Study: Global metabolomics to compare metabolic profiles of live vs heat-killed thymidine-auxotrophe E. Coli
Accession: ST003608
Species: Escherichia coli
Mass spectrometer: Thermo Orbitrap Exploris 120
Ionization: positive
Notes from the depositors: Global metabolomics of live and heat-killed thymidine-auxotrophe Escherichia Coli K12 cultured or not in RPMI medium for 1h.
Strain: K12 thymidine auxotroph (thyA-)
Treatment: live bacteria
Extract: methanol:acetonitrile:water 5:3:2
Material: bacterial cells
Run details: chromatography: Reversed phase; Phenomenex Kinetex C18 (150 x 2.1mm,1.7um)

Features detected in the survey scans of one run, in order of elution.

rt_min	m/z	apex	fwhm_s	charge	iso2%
2.19	288.253	6.1e4	2	-	-
2.19	508.385	1.7e5	2	1	-
2.19	657.325	9.9e4	5	1	-
2.19	378.212	5.0e4	2	-	-
2.19	513.340	4.0e4	2	1	-
2.20	464.358	1.3e5	2	1	-
2.20	307.188	1.1e5	2	1	-
2.20	337.105	1.0e5	2	1	-
2.20	420.332	8.2e4	3	1	-
2.20	428.373	7.3e4	4	1	-
2.20	376.306	3.8e4	2	-	-
2.20	469.314	3.7e4	2	-	-
2.20	302.233	3.9e4	2	-	-
2.20	652.370	3.6e4	4	1	-
2.20	659.482	3.4e4	4	2	-
2.21	312.113	3.6e4	2	-	-
2.21	193.122	3.6e4	2	-	-
2.22	167.070	2.2e5	2	1	-
2.22	326.378	1.1e6	2	1	3
2.22	99.512	3.1e5	2	-	-
2.22	201.185	5.5e4	2	-	-
2.23	466.293	3.4e5	4	1	4
2.23	488.275	1.0e5	4	1	-
2.23	323.123	4.2e4	2	-	-
2.23	89.507	7.3e5	2	-	-
2.23	691.511	1.6e5	28	-	-
2.23	510.257	4.3e4	3	-	-
2.24	712.612	5.1e4	18	-	-
2.24	238.217	6.8e4	2	-	-
2.24	416.373	6.0e4	3	1	-
2.25	354.285	8.1e4	5	1	-
2.25	706.502	7.0e4	14	1	-
2.25	99.512	3.7e5	2	-	-
2.25	281.295	1.2e5	8	1	-
2.25	710.606	7.8e4	16	-	-
2.25	708.599	6.5e4	19	1	-
2.25	251.128	5.5e4	2	-	-
2.25	327.214	3.3e4	4	-	-
2.25	99.014	4.8e4	5	-	-
2.26	706.592	3.7e4	16	-	-
2.26	664.492	3.3e4	23	-	-
2.26	272.222	6.8e4	2	-	-
2.26	615.455	6.1e4	4	1	-
2.27	333.146	1.1e5	2	-	-
2.27	311.164	8.8e4	3	1	-
2.27	197.154	5.3e4	2	-	-
2.27	90.008	3.5e4	3	-	-
2.27	602.411	3.6e4	3	-	-
2.28	209.154	7.1e4	2	-	-
2.28	319.224	5.7e4	12	-	-
2.28	99.014	4.1e4	4	-	-
2.28	624.323	3.7e4	5	-	-
2.29	676.492	1.5e5	19	-	-
2.29	452.322	5.5e4	7	-	-
2.29	806.548	5.1e4	2	2	-
2.29	369.225	4.9e4	7	-	-
2.29	615.957	4.0e4	4	-	-
2.29	200.201	3.4e4	3	-	-
2.29	243.136	2.3e5	2	1	-
2.29	299.219	9.1e4	2	-	-
2.29	277.237	6.3e4	2	-	-
2.29	338.290	6.1e4	1	-	-
2.29	618.364	5.8e4	5	-	-
2.29	294.264	5.3e4	2	-	-
2.29	734.471	5.0e4	25	-	-
2.29	360.362	3.8e4	4	-	-
2.29	183.988	3.6e4	4	-	-
2.29	602.746	3.4e4	2	-	-
2.29	610.185	3.3e4	16	-	-
2.29	267.172	3.3e5	2	1	-
2.29	625.335	2.5e5	6	1	9
2.29	620.380	2.2e5	5	1	9
2.29	702.214	1.8e5	4	1	35
2.29	712.489	1.1e5	24	-	-
2.29	623.319	9.6e4	5	-	-
2.29	593.442	7.9e4	4	2	-
2.29	172.956	7.3e4	16	-	-
2.29	289.154	7.1e4	2	-	-
2.29	707.170	5.8e4	4	1	44
2.29	698.473	5.0e4	18	1	-
2.29	784.534	4.0e4	2	2	-
2.29	762.522	3.8e4	2	2	-
2.29	343.245	3.4e4	2	-	-
2.30	740.508	4.6e4	2	2	-
2.30	618.400	4.1e4	2	-	-
2.30	480.309	2.1e5	3	1	-
2.30	235.169	1.6e5	1	-	-
2.30	502.291	7.3e4	6	1	-
2.30	219.195	5.6e4	2	-	-
2.30	623.356	4.5e4	2	-	-
2.30	440.869	4.3e4	16	-	-
2.30	449.327	3.8e4	1	-	-
2.31	249.185	5.2e4	1	-	-
2.31	718.496	4.0e4	2	2	-
2.31	367.107	3.9e4	1	-	-
2.31	705.212	3.3e4	4	-	-
2.32	677.495	6.4e4	17	-	-
2.32	183.988	3.8e4	1	-	-
2.32	454.293	3.2e5	4	1	-
2.32	476.275	1.1e5	3	-	-
2.32	335.219	8.3e4	3	-	-
2.32	175.098	5.8e4	2	-	-
2.32	498.257	4.7e4	4	-	-
2.32	652.456	4.6e4	2	-	-
2.33	365.136	1.6e5	2	1	-
2.33	312.326	1.2e5	6	1	-
2.33	162.104	9.5e4	2	-	-
2.33	704.515	4.0e4	4	-	-
2.33	343.154	3.3e4	1	-	-
2.34	571.429	1.0e5	4	2	-
2.34	609.340	9.5e4	2	1	-
2.34	604.385	7.0e4	2	1	-
2.34	580.963	5.0e4	3	-	-
2.34	620.126	3.6e4	4	-	-
2.34	573.907	3.5e4	3	-	-
2.34	421.233	6.1e5	2	1	-
2.34	637.464	1.4e5	11	-	-
2.34	289.237	1.1e5	2	-	-
2.34	311.219	7.3e4	2	-	-
2.34	668.490	3.8e4	10	-	-
2.34	327.271	3.4e4	15	-	-
2.34	467.288	3.3e4	2	-	-
2.34	658.442	1.3e5	10	1	-
2.34	444.308	1.2e5	2	1	-
2.34	383.204	5.0e4	2	-	-
2.34	719.174	3.4e4	2	-	-
2.35	221.154	6.6e4	2	-	-
2.35	616.463	4.4e4	2	-	-
2.35	572.437	6.9e4	2	-	-
2.35	680.424	6.0e4	10	-	-
2.35	659.324	3.8e4	2	-	-
2.36	636.460	3.9e5	11	-	-
2.36	702.507	2.2e5	18	-	-
2.36	356.279	4.7e4	2	-	-
2.36	654.369	4.6e4	2	-	-
2.36	551.894	3.9e4	2	-	-
2.36	725.493	3.9e4	9	-	-
2.36	430.389	9.9e5	4	1	4
2.36	381.330	2.0e5	38	-	-
2.36	528.411	6.9e4	1	-	-
2.36	717.525	6.3e4	16	-	-
2.36	361.235	4.6e4	2	-	-
2.37	112.520	1.1e5	2	-	-
2.37	484.385	7.0e4	2	-	-
2.37	209.946	6.0e4	17	-	-
2.37	549.416	1.1e5	4	2	-
2.37	440.358	5.3e4	2	-	-
2.37	668.824	5.3e4	9	-	-
2.37	618.420	4.4e4	2	-	-
2.37	467.102	3.9e4	7	-	-
2.37	183.988	3.9e4	5	-	-
2.38	279.159	3.3e5	2	1	-
2.38	149.023	9.2e4	2	-	-
2.38	206.166	3.9e4	2	-	-
2.38	205.086	3.4e4	1	-	-
2.38	724.489	8.4e4	15	-	-
2.38	193.145	3.7e4	25	-	-
2.38	638.467	3.6e4	11	-	-
2.38	313.235	1.5e5	2	-	-
2.38	308.280	1.2e5	2	1	-
2.38	291.253	8.1e4	2	-	-
2.38	320.256	6.7e4	2	-	-
2.38	352.306	6.3e4	2	-	-
2.38	99.014	5.0e4	5	-	-
2.38	396.332	3.5e4	2	-	-
2.39	112.520	9.7e4	3	-	-
2.39	269.208	5.3e4	2	-	-
2.39	339.208	5.2e4	2	-	-
2.39	746.471	3.7e4	13	-	-
2.39	121.064	3.9e4	8	-	-
2.39	96.056	3.9e4	6	-	-
2.39	428.373	3.9e4	5	-	-
2.39	595.372	3.9e4	1	-	-
2.39	193.108	3.4e4	24	-	-
2.40	101.071	5.1e5	3	-	-
2.40	126.103	4.4e5	5	-	-
2.40	128.118	4.3e5	2	-	-
2.40	97.076	3.3e5	2	-	-
2.40	122.071	2.4e5	3	-	-
2.40	87.092	2.4e5	2	-	-
2.40	111.092	2.3e5	4	-	-
2.40	167.129	1.4e5	6	-	-
2.40	140.118	1.1e5	1	-	-
2.40	194.140	9.0e4	6	-	-
2.40	142.098	8.6e4	7	-	-
2.40	175.098	8.6e4	4	-	-
2.40	372.882	6.4e4	17	-	-
2.40	321.166	6.3e4	2	-	-
2.40	170.092	6.2e4	5	-	-
2.40	154.134	5.7e4	6	-	-
2.40	478.348	4.9e4	1	-	-
2.40	425.356	4.4e4	27	-	-
2.40	117.066	3.7e4	19	-	-
2.40	134.071	3.7e4	17	-	-
2.40	135.079	3.4e4	16	-	-
2.40	304.894	1.6e5	16	-	-
2.40	527.403	1.0e5	4	2	-
2.40	235.167	3.3e4	4	-	-
2.41	456.335	5.3e4	2	2	-
2.41	658.474	4.4e4	2	-	-
2.41	430.840	3.3e4	16	-	-
2.41	158.964	7.4e5	21	1	-
2.41	362.926	2.8e5	33	-	-
2.41	360.363	1.2e5	4	1	-
2.41	614.448	6.2e4	2	-	-
2.41	90.008	5.1e4	9	-	-
2.41	382.333	4.9e4	24	-	-
2.41	76.039	4.3e4	8	-	-
2.41	383.363	4.3e4	2	-	-
2.41	183.988	3.8e4	1	-	-
2.41	237.661	3.7e4	3	-	-
2.42	113.071	1.2e6	4	1	-
2.42	99.056	8.2e5	2	-	-
2.42	123.079	1.4e5	3	-	-
2.42	173.078	9.6e4	80	-	-
2.42	125.071	9.4e4	1	-	-
2.42	107.061	9.1e4	4	-	-
2.42	115.087	6.5e4	6	-	-
2.42	283.263	5.3e4	15	-	-
2.42	96.068	5.1e4	4	-	-
2.42	447.347	4.7e4	15	-	-
2.42	177.077	3.4e4	10	-	-
2.42	202.078	9.1e5	25	-	-
2.42	294.939	4.2e5	33	-	-
2.42	706.440	2.8e5	15	1	-
2.42	420.885	1.6e5	31	-	-
2.42	498.901	1.1e5	28	-	-
2.42	570.422	6.5e4	2	-	-
2.42	321.315	5.4e4	3	-	-
2.42	675.676	4.9e4	2	-	-
2.42	84.586	3.4e4	2	-	-
2.42	116.082	3.3e4	8	-	-
2.42	647.486	3.3e4	8	-	-
2.43	102.128	1.2e6	12	-	-
2.43	184.986	1.0e6	15	-	-
2.43	74.096	9.0e5	6	-	-
2.43	182.985	7.1e5	18	-	-
2.43	703.511	1.1e5	16	-	-
2.43	73.609	9.7e4	15	-	-
2.43	113.964	9.2e4	14	-	-
2.43	692.834	4.0e4	8	-	-
2.43	696.270	3.6e4	3	-	-
2.43	358.701	3.6e4	9	-	-
2.43	647.441	3.5e4	3	-	-
2.43	684.458	6.5e5	15	1	11
2.43	141.114	2.6e5	88	-	-
2.43	505.891	6.6e4	3	-	-
2.43	526.395	5.0e4	2	-	-
2.43	722.506	3.7e4	1	-	-
2.43	72.081	3.4e4	5	-	-
2.43	649.919	3.3e4	2	-	-
2.44	140.082	3.8e5	2	-	-
2.44	774.427	6.5e4	12	-	-
2.44	100.063	3.6e4	8	-	-
2.44	128.118	3.5e5	2	-	-
2.44	112.087	2.8e5	2	-	-
2.44	101.035	2.4e5	2	-	-
2.44	717.455	4.9e4	2	1	-
2.44	678.479	3.9e4	2	-	-
2.44	634.876	3.7e4	21	-	-
2.44	99.014	3.5e4	5	-	-
2.44	119.082	3.5e4	6	-	-
2.45	129.066	1.2e5	3	-	-
2.45	505.390	7.6e4	4	-	-
2.45	566.889	5.7e4	26	-	-
2.45	426.218	4.8e4	15	-	-
2.45	159.969	4.3e4	6	-	-
2.45	101.108	3.8e4	13	-	-
2.45	110.071	5.2e5	3	1	-
2.45	430.914	2.2e5	29	-	-
2.45	131.082	8.2e4	3	-	-
2.45	103.087	7.7e4	2	-	-
2.45	634.453	6.0e4	2	-	-
2.45	630.479	4.9e4	1	-	-
2.45	490.869	3.5e4	26	-	-
2.45	232.897	3.3e4	8	-	-
2.46	590.427	7.1e4	2	-	-
2.46	764.399	3.8e4	17	-	-
2.46	368.425	3.6e4	24	-	-
2.46	693.615	3.8e4	55	-	-
2.47	546.400	8.2e4	2	1	-
2.47	586.453	5.1e4	2	-	-
2.47	242.925	4.8e4	22	-	-
2.47	220.156	3.6e4	27	-	-
2.47	542.427	5.7e4	2	-	-
2.47	458.348	6.8e4	2	-	-
2.47	483.377	5.5e4	2	2	-
2.47	480.841	4.3e4	24	-	-
2.48	498.400	5.8e4	2	-	-
2.48	507.272	9.3e5	2	1	5
2.48	502.317	6.6e5	2	1	6
2.48	530.348	4.4e5	2	1	-
2.48	485.290	2.7e5	2	1	-
2.48	553.328	2.3e5	2	1	-
2.48	175.098	9.1e4	3	-	-
2.48	523.246	7.0e4	1	-	-
2.48	414.321	6.7e4	2	-	-
2.48	419.277	5.1e4	3	-	-
2.48	463.303	4.1e4	2	-	-
2.48	173.082	3.9e4	5	-	-
2.48	219.135	3.9e4	14	-	-
2.49	284.331	2.1e5	11	-	-
2.49	190.135	1.6e5	2	-	-
2.49	370.295	6.8e4	2	-	-
2.49	642.437	5.4e4	3	1	-
2.49	454.374	4.2e4	2	-	-
2.49	375.251	7.0e4	2	-	-
2.49	298.347	3.4e4	27	-	-
2.50	529.382	3.9e4	2	-	-
2.50	676.462	3.7e4	3	2	-
2.50	285.334	4.8e4	10	-	-
2.51	337.144	1.1e5	2	-	-
2.51	327.251	7.3e4	2	-	-
2.51	175.098	6.3e4	1	-	-
2.51	359.126	5.2e4	2	-	-
2.51	322.295	5.1e4	2	-	-
2.51	463.131	2.4e5	2	1	17
2.51	485.113	2.2e5	2	1	19
2.51	480.157	1.6e5	2	1	22
2.51	445.120	1.0e5	2	1	-
2.51	371.101	7.0e4	2	-	-
2.51	507.369	4.5e4	2	-	-
2.51	297.082	4.1e4	1	-	-
2.51	702.847	3.9e4	8	3	-
2.52	751.440	3.0e5	2	1	11
2.52	746.485	1.2e5	2	1	-
2.52	400.378	3.5e4	5	-	-
2.52	133.033	3.4e4	5	-	-
2.52	223.064	3.3e4	1	-	-
2.52	283.224	9.5e4	2	-	-
2.52	385.379	7.3e4	11	-	-
2.52	485.356	3.9e4	2	-	-
2.52	341.353	2.6e5	4	1	-
2.53	113.108	6.7e4	2	-	-
2.53	114.103	5.7e4	4	-	-
2.53	463.343	4.9e4	3	-	-
2.53	139.098	4.7e4	5	-	-
2.53	142.134	3.4e4	4	-	-
2.53	422.882	5.5e4	26	-	-
2.54	367.133	7.3e4	2	-	-
2.54	712.488	6.2e4	4	-	-
2.54	378.321	9.2e4	2	-	-
2.54	175.098	6.7e4	4	-	-
2.54	654.149	4.1e4	8	-	-
2.55	710.474	5.7e5	13	1	-
2.55	551.632	7.0e4	70	-	-
2.55	790.414	3.5e4	14	-	-
2.56	732.456	2.4e5	13	1	-
2.56	76.499	8.6e4	11	-	-
2.56	655.466	3.5e4	10	-	-
2.56	110.522	1.0e5	4	-	-
2.56	251.047	5.2e4	1	-	-
2.57	679.418	2.9e5	2	1	10
2.57	674.463	2.1e5	2	1	10
2.57	488.873	1.0e5	29	-	-
2.57	556.860	6.0e4	26	-	-
2.57	326.342	4.5e4	2	-	-
2.57	800.443	4.4e4	12	-	-
2.57	851.253	5.1e4	7	-	-
2.58	374.882	7.2e4	34	-	-
2.58	852.250	5.4e4	5	-	-
2.58	206.894	8.4e4	31	-	-
2.58	560.504	6.0e4	25	-	-
2.58	412.853	5.5e4	26	-	-
2.59	202.135	2.5e5	2	1	-
2.59	410.856	9.5e4	27	-	-
2.59	644.495	8.5e4	2	-	-
2.59	387.311	4.9e4	1	-	-
2.59	344.866	4.8e4	25	-	-
2.59	201.127	3.6e4	2	-	-
2.59	409.293	8.5e4	1	-	-
2.59	850.252	7.6e4	7	-	-
2.59	546.831	4.5e4	12	-	-
2.60	600.469	1.3e5	2	1	-
2.61	353.121	2.5e5	2	1	16
2.61	172.115	1.5e5	2	-	-
2.61	556.442	1.4e5	2	1	-
2.61	415.043	1.3e5	2	-	-
2.61	417.040	8.2e4	2	-	-
2.61	376.319	4.0e4	2	-	-
2.61	336.326	3.8e4	3	-	-
2.61	514.377	3.3e4	8	-	-
2.61	110.522	1.1e5	2	-	-
2.61	407.277	8.0e4	2	-	-
2.61	402.321	6.5e4	2	-	-
2.61	400.378	4.0e4	5	-	-
2.62	102.128	1.1e6	5	-	-
2.62	512.416	2.1e5	2	1	-
2.62	309.326	1.1e5	10	-	-
2.62	468.390	1.8e5	2	1	-
2.62	473.345	5.4e4	2	-	-
2.62	280.263	4.7e4	4	-	-
2.62	427.245	4.1e4	2	-	-
2.63	121.064	4.7e4	4	-	-
2.63	128.118	3.7e5	3	1	-
2.63	87.092	1.7e5	4	-	-
2.63	138.103	1.5e5	2	-	-
2.63	99.092	8.8e4	2	-	-
2.63	131.082	8.7e4	1	-	-
2.64	424.363	1.4e5	2	1	-
